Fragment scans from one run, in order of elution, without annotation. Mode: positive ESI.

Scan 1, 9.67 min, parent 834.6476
strong (>30%): 834.6438
medium (5-30%): 158.9642 216.0013 216.9272 226.9506 294.9538 378.2736 547.4708 561.2671 628.4680 640.5314 765.5327 765.5828 831.5801 831.6337 832.5082 832.5596 832.6111

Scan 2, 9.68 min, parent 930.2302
strong (>30%): 930.2232
medium (5-30%): 866.6700 927.6618
weak (<5%): 158.9645 226.9462 300.0582 355.0495 355.0767 357.0627 358.0512 362.0190 371.1039 373.0776 383.1996 858.6393 867.6783 926.6591 928.6361

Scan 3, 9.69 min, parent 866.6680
strong (>30%): 866.6788
medium (5-30%): 158.9611 216.9238 226.9567 294.9438 863.6568 864.6534
weak (<5%): 208.9685 236.2293 307.1545 323.1903 327.1240 362.8830 613.4785 681.5027 716.2451 795.6271 801.5045

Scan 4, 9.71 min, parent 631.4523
strong (>30%): 563.4594
medium (5-30%): 226.9519 561.2659 563.3490 564.3679 564.4624 565.4727
weak (<5%): 158.9625 286.2151 562.2825 563.2740 565.5168

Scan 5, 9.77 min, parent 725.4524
strong (>30%): 589.4791 685.4332 686.4349
medium (5-30%): 590.4789 687.4453
weak (<5%): 590.3942 685.2393 687.3787

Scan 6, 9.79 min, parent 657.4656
strong (>30%): 589.4769 590.4785
medium (5-30%): 591.4828
weak (<5%): 299.1902 301.2191 589.2745 589.3359 590.3615 591.4391 592.4945

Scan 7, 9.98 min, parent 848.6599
strong (>30%): 848.6585
medium (5-30%): 158.9650 210.1549 216.9051 216.9245 218.9120 226.9469 615.4938 641.5078 642.5222 671.4424 781.5596 845.6011 846.1735 846.6566
weak (<5%): 277.9957 295.1243 299.1434

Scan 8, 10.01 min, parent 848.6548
strong (>30%): 848.6617
medium (5-30%): 226.9496 781.5543 845.6116 845.6646 846.6345 846.6834
weak (<5%): 158.9663 231.9957 296.2899 301.1407 303.1058 307.1818 325.1724 641.5073 713.4953 722.6048 782.5461

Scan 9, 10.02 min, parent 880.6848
strong (>30%): 880.6873
medium (5-30%): 183.1187 216.8784 226.9509 263.9509 641.5134 741.4744 815.4512 815.5188 816.5183 822.6348 823.6317 877.4211 877.5587 877.6550 878.5735 878.6208 878.6649

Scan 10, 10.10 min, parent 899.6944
strong (>30%): 226.9506 897.6511 897.6911 899.6964
medium (5-30%): 158.9687 216.9259 311.1610 349.1989 351.2119 353.2339 545.4429 629.2527 642.4527 643.4269 645.4603 647.4379 895.6702 896.6546

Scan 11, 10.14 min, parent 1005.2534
strong (>30%): 1003.2513 1005.2438
medium (5-30%): 226.9490 294.9301 355.0645 815.5413 867.6743 939.6866 1001.7237 1002.9813 1003.0712 1003.1296
weak (<5%): 312.0375 371.0664 866.6750 873.6959 935.7178 941.7481

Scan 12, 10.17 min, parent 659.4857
strong (>30%): 591.4957 592.4972
medium (5-30%): 589.4872 593.4893 657.4304
weak (<5%): 301.1419 301.1863 313.2801 335.1183 589.4446 590.4392 591.2880 591.3653 592.3045 592.3895

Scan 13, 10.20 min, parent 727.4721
strong (>30%): 591.4907 592.5028
medium (5-30%): 158.9677 589.4587 593.4891 685.3948 685.4389 686.3749 686.4454 687.4417
weak (<5%): 138.0629 159.9654 200.9482 591.2911 591.3314 660.4732 685.3364

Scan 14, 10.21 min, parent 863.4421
strong (>30%): 158.9657 226.9489
medium (5-30%): 299.1140 859.6596 860.6357 861.6449 861.6953
weak (<5%): 105.0645 134.9862 162.0521 221.1115 226.8760 274.1839 294.9408 591.4038 861.0270

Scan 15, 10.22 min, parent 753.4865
strong (>30%): 617.5076 618.5140
medium (5-30%): 158.9647 619.4979 619.5299
weak (<5%): 299.1776 523.4802 615.5069 617.3211 618.3767

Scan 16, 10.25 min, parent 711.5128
strong (>30%): 643.5301 644.5280
medium (5-30%): 327.2345 644.4418 645.5045 645.5428 646.5328
weak (<5%): 163.0986 226.9577 644.3322 644.4035 667.2932 708.7314 709.5409

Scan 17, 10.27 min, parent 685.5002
strong (>30%): 617.5098 618.5137
medium (5-30%): 359.0351 618.4250 619.5250
weak (<5%): 225.0525 226.9607 239.0998 301.1719 355.0703 418.9985 617.2921 618.3601 619.4614 683.5698

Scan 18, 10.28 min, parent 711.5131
strong (>30%): 643.5239 644.5258
medium (5-30%): 327.2237 641.4683 643.3220 643.3763 645.5466
weak (<5%): 270.9656 299.1970 328.2331 441.1546 607.3954 646.5458

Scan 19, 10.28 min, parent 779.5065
strong (>30%): 643.5226
medium (5-30%): 158.9643 641.4633 643.4177 644.4845 644.5287 645.5150
weak (<5%): 158.9313 184.9566 311.2894 321.1053 525.3045 643.3501 645.3683 645.5516

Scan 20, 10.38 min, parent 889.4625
strong (>30%): 158.9670 226.9539
medium (5-30%): 226.9117 294.9059 294.9400 885.6202 885.6704 886.6633 887.6590 887.7188
weak (<5%): 163.1975 249.1484 284.1180 339.1702 347.1911 617.5088 630.3757

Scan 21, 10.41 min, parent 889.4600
strong (>30%): 158.9656 226.9536
medium (5-30%): 200.9479 227.9563 294.9357 311.1835 339.1731 617.5135 885.6830 885.7261 886.6987 887.5027 887.6309 887.6854
weak (<5%): 566.9171 618.4827 753.5135 819.5384

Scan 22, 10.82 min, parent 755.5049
strong (>30%): 619.5239 620.5148
medium (5-30%): 135.0072 226.9473 349.9271 617.5131 619.4024 619.4367 620.4565 621.5306 686.5878

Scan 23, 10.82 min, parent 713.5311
strong (>30%): 645.5429
medium (5-30%): 226.9558 643.5444 645.4750 646.4337 646.5435 647.5607 710.5326
weak (<5%): 158.9703 327.2252 343.1320 577.2676 600.4641 629.7512 643.4565 645.3921 711.4109

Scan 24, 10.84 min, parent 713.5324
strong (>30%): 645.5447 646.5500
medium (5-30%): 95.0809 176.0736 226.9563 229.0230 321.1175 343.1421 577.2625 647.3848 647.5044 647.5530 647.6129 711.5297 713.5247

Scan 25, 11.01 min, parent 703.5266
strong (>30%): 226.9502 335.1801 703.5298
medium (5-30%): 158.9653 294.9353 336.1864
weak (<5%): 158.9361 190.1617 247.2437 317.8819 335.0871 335.3049 362.9180 633.5387

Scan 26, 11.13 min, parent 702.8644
strong (>30%): 158.9653 226.9509
medium (5-30%): 227.9481 294.9388 335.1545 335.1855 336.1923 362.8669 362.9253
weak (<5%): 156.9901 166.0943 226.8737 252.9522 297.8263 336.1598 348.9629 430.9407 633.3599

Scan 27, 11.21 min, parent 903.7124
strong (>30%): 226.9520 901.7147 903.7193
medium (5-30%): 158.9615 226.9035 294.9343 351.2090 353.2290 357.1992 362.9240 430.9179 645.4733 697.2673 834.6650 835.6077 837.6398 900.6914 900.7741

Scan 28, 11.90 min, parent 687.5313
strong (>30%): 319.1858 685.4398 687.5277
medium (5-30%): 158.9674 161.1311 207.0785 214.0632 226.9553 320.1787 348.9902 416.9774 685.2689
weak (<5%): 332.9542 345.2318 684.4045

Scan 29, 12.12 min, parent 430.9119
strong (>30%): 158.9651 226.9539
medium (5-30%): 202.9016 226.9176 429.3246

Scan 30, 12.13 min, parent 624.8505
strong (>30%): 622.0290
medium (5-30%): 158.9651 216.9214 218.9226 226.9514 475.9980 477.9959 539.9960 623.0352
weak (<5%): 125.9931 200.9528 247.9341 393.9724 413.9727 415.9733 455.9877 558.0118 561.2943

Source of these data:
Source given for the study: animalia
Mass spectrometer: maXis
Preparation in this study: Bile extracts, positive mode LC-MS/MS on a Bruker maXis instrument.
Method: positive mode LC-MS/MS, maXis
Material: bile
Title: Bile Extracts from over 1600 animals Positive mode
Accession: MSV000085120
